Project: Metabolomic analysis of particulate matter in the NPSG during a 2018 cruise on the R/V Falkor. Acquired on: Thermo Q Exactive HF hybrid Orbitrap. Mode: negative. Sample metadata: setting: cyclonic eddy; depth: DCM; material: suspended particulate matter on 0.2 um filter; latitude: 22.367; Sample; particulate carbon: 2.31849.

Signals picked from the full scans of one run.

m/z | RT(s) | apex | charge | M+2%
150.066 | 930 | 7.2e5 | - | -
163.062 | 930 | 6.9e5 | - | -
82.040 | 930 | 6.9e5 | - | -
94.979 | 931 | 1.8e6 | - | -
60.983 | 935 | 1.0e6 | - | -
83.024 | 955 | 2.1e6 | - | -
60.983 | 957 | 1.0e6 | - | -
92.024 | 962 | 7.6e5 | - | -
90.970 | 970 | 2.1e6 | - | -
60.983 | 971 | 1.0e6 | - | -
61.001 | 972 | 9.2e5 | - | -
156.012 | 973 | 1.5e6 | - | -
94.979 | 983 | 1.7e6 | - | -
109.040 | 987 | 2.0e6 | 1 | -
60.983 | 987 | 8.6e5 | - | -
60.967 | 988 | 7.6e5 | - | -
107.035 | 990 | 2.5e6 | - | -
132.056 | 990 | 1.2e6 | - | -
145.051 | 990 | 9.4e5 | - | -
131.035 | 990 | 6.9e5 | - | -
74.993 | 991 | 3.7e6 | - | -
90.970 | 993 | 2.2e6 | - | -
94.979 | 993 | 1.7e6 | - | -
60.983 | 993 | 1.1e6 | - | -
96.959 | 999 | 2.3e6 | - | -
68.013 | 1000 | 7.6e5 | - | -
65.013 | 1000 | 7.4e5 | - | -
96.959 | 1003 | 2.2e6 | - | -
90.970 | 1003 | 2.1e6 | - | -
60.983 | 1006 | 9.8e5 | - | -
132.983 | 1015 | 7.2e5 | - | -
90.970 | 1015 | 2.2e6 | - | -
60.983 | 1017 | 1.1e6 | - | -
90.970 | 1022 | 2.4e6 | - | -
62.996 | 1031 | 6.3e6 | - | -
60.983 | 1036 | 9.8e5 | - | -
61.001 | 1039 | 9.0e5 | - | -
107.035 | 1042 | 2.7e6 | 1 | -
132.056 | 1042 | 1.8e6 | - | -
131.035 | 1042 | 7.6e5 | - | -
130.040 | 1042 | 7.1e5 | - | -
121.051 | 1042 | 7.0e5 | - | -
92.024 | 1042 | 8.8e5 | - | -
105.045 | 1042 | 7.1e5 | - | -
60.983 | 1045 | 9.5e5 | - | -
61.001 | 1052 | 1.1e6 | - | -
106.040 | 1053 | 7.9e6 | - | -
83.024 | 1053 | 2.3e6 | - | -
145.051 | 1053 | 1.1e6 | - | -
68.013 | 1053 | 1.1e6 | - | -
148.051 | 1053 | 9.8e5 | - | -
131.035 | 1053 | 8.2e5 | - | -
122.035 | 1053 | 7.9e5 | - | -
118.040 | 1053 | 7.9e5 | - | -
136.051 | 1053 | 7.8e5 | - | -
134.035 | 1053 | 7.6e5 | - | -
120.056 | 1053 | 7.4e5 | - | -
65.013 | 1053 | 7.4e5 | - | -
60.983 | 1062 | 9.3e5 | - | -
83.024 | 1068 | 3.0e6 | - | -
109.040 | 1068 | 2.8e6 | 1 | -
60.983 | 1068 | 1.1e6 | - | -
65.013 | 1068 | 9.7e5 | - | -
82.029 | 1068 | 9.5e5 | - | -
60.983 | 1073 | 9.8e5 | - | -
60.983 | 1087 | 9.0e5 | - | -
60.983 | 1102 | 1.1e6 | - | -
107.036 | 1105 | 1.3e6 | - | -
122.035 | 1108 | 7.1e5 | - | -
60.983 | 1113 | 1.1e6 | - | -
109.040 | 1116 | 2.3e6 | - | -
145.051 | 1116 | 9.5e5 | - | -
122.035 | 1116 | 7.3e5 | - | -
60.967 | 1116 | 6.8e5 | - | -
68.013 | 1117 | 1.1e6 | - | -
61.001 | 1130 | 1.0e6 | - | -
90.970 | 1132 | 2.7e6 | - | -
60.983 | 1135 | 1.1e6 | - | -
107.035 | 1148 | 3.2e6 | - | -
109.040 | 1148 | 3.0e6 | 1 | -
136.051 | 1148 | 1.1e6 | - | -
131.035 | 1148 | 9.8e5 | - | -
130.040 | 1148 | 9.4e5 | - | -
163.062 | 1148 | 9.2e5 | - | -
120.056 | 1148 | 9.1e5 | - | -
105.045 | 1148 | 8.5e5 | - | -
118.040 | 1148 | 8.1e5 | - | -
107.024 | 1148 | 6.8e5 | - | -
60.983 | 1154 | 1.1e6 | - | -
61.001 | 1162 | 8.8e5 | - | -
94.979 | 1164 | 1.5e6 | - | -
60.983 | 1164 | 9.7e5 | - | -
65.013 | 1166 | 9.5e5 | - | -
145.051 | 1167 | 8.9e5 | - | -
148.051 | 1167 | 8.0e5 | - | -
60.983 | 1169 | 1.1e6 | - | -
135.944 | 1174 | 1.2e6 | - | -
140.965 | 1176 | 1.4e6 | 1 | -
60.983 | 1177 | 8.6e5 | - | -
134.035 | 1177 | 7.2e5 | - | -
107.035 | 1180 | 2.4e6 | 1 | -
156.942 | 1180 | 1.1e6 | - | -
122.035 | 1180 | 8.7e5 | - | -
92.024 | 1180 | 7.7e5 | - | -
222.915 | 1182 | 8.3e5 | - | -
118.040 | 1184 | 7.8e5 | - | -
180.958 | 1186 | 2.3e6 | - | -
246.930 | 1187 | 2.2e6 | - | -
312.902 | 1187 | 1.2e6 | 1 | -
286.923 | 1189 | 8.1e5 | - | -
61.001 | 1190 | 1.1e6 | - | -
61.017 | 1191 | 8.0e5 | - | -
418.867 | 1196 | 1.0e6 | - | -
60.983 | 1197 | 1.2e6 | - | -
352.895 | 1197 | 9.8e5 | - | -
283.906 | 1197 | 7.5e5 | - | -
250.921 | 1198 | 9.2e5 | - | -
150.962 | 1201 | 7.9e5 | - | -
60.870 | 1202 | 7.4e5 | - | -
61.115 | 1202 | 7.1e5 | - | -
107.035 | 1204 | 2.8e6 | - | -
132.056 | 1204 | 1.6e6 | - | -
148.051 | 1204 | 9.7e5 | - | -
120.056 | 1204 | 7.6e5 | - | -
134.035 | 1204 | 7.3e5 | - | -
303.903 | 1206 | 1.5e6 | - | -
61.995 | 1207 | 8.8e6 | - | -
389.871 | 1207 | 1.5e6 | - | -
60.967 | 1207 | 1.1e6 | - | -
80.011 | 1209 | 4.9e6 | - | -
96.987 | 1214 | 3.9e6 | - | -
356.885 | 1214 | 1.6e6 | - | -
442.852 | 1214 | 8.4e5 | - | -
61.001 | 1216 | 1.2e6 | - | -
462.850 | 1217 | 1.1e6 | - | -
96.987 | 1219 | 4.5e6 | - | -
515.832 | 1219 | 1.2e6 | - | -
548.817 | 1219 | 8.7e5 | 1 | -
344.878 | 1219 | 7.4e5 | - | -
336.889 | 1220 | 1.7e6 | - | -
409.868 | 1220 | 1.5e6 | - | -
364.874 | 1220 | 7.3e5 | - | -
65.997 | 1220 | 7.0e5 | - | -
60.983 | 1221 | 1.1e6 | - | -
60.967 | 1225 | 7.2e5 | - | -
96.987 | 1226 | 4.0e6 | - | -
131.035 | 1226 | 8.7e5 | - | -
61.002 | 1226 | 7.4e5 | - | -
106.040 | 1227 | 8.2e6 | 1 | -
109.040 | 1227 | 2.6e6 | - | -
91.029 | 1227 | 1.6e6 | - | -
68.013 | 1227 | 1.4e6 | - | -
145.051 | 1227 | 1.1e6 | - | -
65.013 | 1227 | 9.8e5 | - | -
82.029 | 1227 | 8.7e5 | - | -
122.035 | 1227 | 8.7e5 | - | -
136.051 | 1227 | 8.6e5 | - | -
163.062 | 1227 | 7.5e5 | - | -
92.024 | 1227 | 7.2e5 | - | -
397.860 | 1228 | 7.5e5 | - | -
188.939 | 1233 | 4.1e7 | 1 | -
96.987 | 1239 | 4.2e6 | - | -
495.836 | 1239 | 1.3e6 | - | -
568.813 | 1240 | 6.8e5 | 2 | -
106.040 | 1241 | 7.0e6 | - | -
83.024 | 1241 | 3.0e6 | - | -
145.051 | 1241 | 1.3e6 | - | -
163.963 | 1243 | 1.3e6 | - | -
60.983 | 1244 | 1.1e6 | - | -
164.964 | 1249 | 1.2e6 | - | -
402.872 | 1249 | 1.6e6 | - | -
62.996 | 1254 | 5.5e6 | - | -
348.888 | 1254 | 2.5e6 | - | -
124.001 | 1254 | 7.1e5 | - | -
228.932 | 1256 | 1.1e8 | 1 | -
162.959 | 1256 | 9.9e7 | - | -
122.967 | 1256 | 3.7e7 | - | -
60.983 | 1256 | 1.2e6 | - | -
335.900 | 1257 | 3.3e6 | - | -
507.836 | 1257 | 1.9e6 | - | -
866.717 | 1257 | 7.3e5 | - | -
295.405 | 1258 | 1.5e6 | - | -
60.008 | 1259 | 3.2e6 | 1 | -
468.856 | 1261 | 1.7e6 | - | -
168.972 | 1261 | 9.2e5 | - | -
719.766 | 1263 | 1.8e6 | - | -
758.752 | 1263 | 1.5e6 | - | -
272.922 | 1264 | 4.7e6 | - | -
368.885 | 1264 | 2.7e6 | - | -
402.884 | 1264 | 2.1e6 | - | -
643.798 | 1264 | 1.5e6 | - | -
378.886 | 1264 | 1.2e6 | - | -
61.001 | 1264 | 1.1e6 | - | -
655.290 | 1264 | 8.7e5 | - | -
106.040 | 1264 | 1.1e7 | 1 | -
83.024 | 1264 | 3.4e6 | - | -
107.035 | 1264 | 3.2e6 | - | -
109.040 | 1264 | 2.9e6 | - | -
560.317 | 1264 | 2.1e6 | - | -
91.029 | 1264 | 1.9e6 | - | -
